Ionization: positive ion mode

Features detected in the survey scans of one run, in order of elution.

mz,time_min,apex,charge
400.272,3.95,3.6e3,-
782.565,3.96,5.4e3,-
786.599,3.98,6.7e3,-
867.236,3.98,4.0e3,-
867.437,3.98,3.3e3,-
177.951,4.00,4.7e3,-
714.377,4.00,7.5e3,3
412.778,4.01,3.1e3,2
188.920,4.01,1.3e4,-
318.878,4.01,1.1e4,-
280.096,4.01,8.0e3,-
273.955,4.01,7.2e3,-
239.966,4.02,7.5e3,-
257.979,4.02,3.8e3,-
90.526,4.02,3.6e3,-
255.010,4.03,3.3e3,-
576.564,4.04,3.6e3,-
585.373,4.05,4.3e3,-
577.551,4.05,3.9e3,1
586.566,4.05,3.5e3,-
595.165,4.05,5.4e3,1
586.364,4.05,4.5e3,-
738.214,4.05,3.4e3,-
603.971,4.06,6.3e3,1
595.367,4.06,4.8e3,-
594.970,4.06,4.2e3,-
594.376,4.06,3.4e3,-
749.217,4.06,3.2e3,-
219.899,4.06,3.2e3,-
602.988,4.06,6.6e3,-
603.188,4.06,4.3e3,-
604.173,4.06,4.0e3,-
602.783,4.06,3.3e3,-
594.184,4.06,3.3e3,-
605.174,4.06,3.1e3,-
612.782,4.07,7.2e3,-
611.990,4.07,5.1e3,-
603.771,4.07,4.5e3,-
613.972,4.07,4.1e3,-
611.587,4.07,4.0e3,-
749.467,4.07,3.6e3,-
761.214,4.07,3.5e3,-
761.465,4.07,3.3e3,-
788.609,4.07,3.2e3,-
301.076,4.07,3.2e3,-
611.788,4.07,6.7e3,-
612.980,4.07,5.9e3,-
613.772,4.07,4.6e3,-
613.183,4.07,3.4e3,-
760.227,4.07,3.1e3,-
621.585,4.08,8.7e3,-
620.594,4.08,6.4e3,-
621.386,4.08,5.7e3,-
621.786,4.08,5.5e3,-
620.795,4.08,5.2e3,-
622.578,4.08,4.9e3,-
622.781,4.08,4.0e3,-
771.227,4.08,3.7e3,-
621.984,4.08,3.6e3,-
282.907,4.08,3.2e3,-
630.390,4.08,7.5e3,-
630.191,4.08,6.8e3,-
629.601,4.08,6.1e3,-
630.593,4.08,5.9e3,-
783.721,4.08,3.4e3,-
630.791,4.08,3.3e3,-
639.199,4.09,8.1e3,-
629.402,4.09,6.5e3,-
638.407,4.09,6.2e3,-
793.247,4.09,4.7e3,-
629.198,4.09,4.6e3,-
639.597,4.09,4.4e3,-
640.394,4.09,4.1e3,-
638.604,4.09,4.1e3,-
631.585,4.09,3.8e3,-
640.590,4.09,3.7e3,-
536.497,4.09,3.6e3,-
631.181,4.09,3.3e3,-
639.400,4.09,8.4e3,-
638.996,4.09,6.3e3,-
648.206,4.09,6.1e3,-
647.207,4.09,5.9e3,-
640.188,4.09,5.2e3,-
804.505,4.09,5.2e3,-
646.809,4.09,4.8e3,-
804.251,4.09,4.1e3,-
648.403,4.09,4.0e3,-
540.164,4.09,3.7e3,-
792.994,4.09,3.5e3,-
536.327,4.09,3.3e3,3
647.999,4.10,8.9e3,1
656.014,4.10,6.0e3,-
647.800,4.10,5.3e3,-
551.003,4.10,4.3e3,3
542.837,4.10,4.3e3,3
649.193,4.10,4.0e3,-
805.237,4.10,4.0e3,2
805.494,4.10,3.8e3,-
535.501,4.10,3.6e3,-
648.792,4.10,3.5e3,-
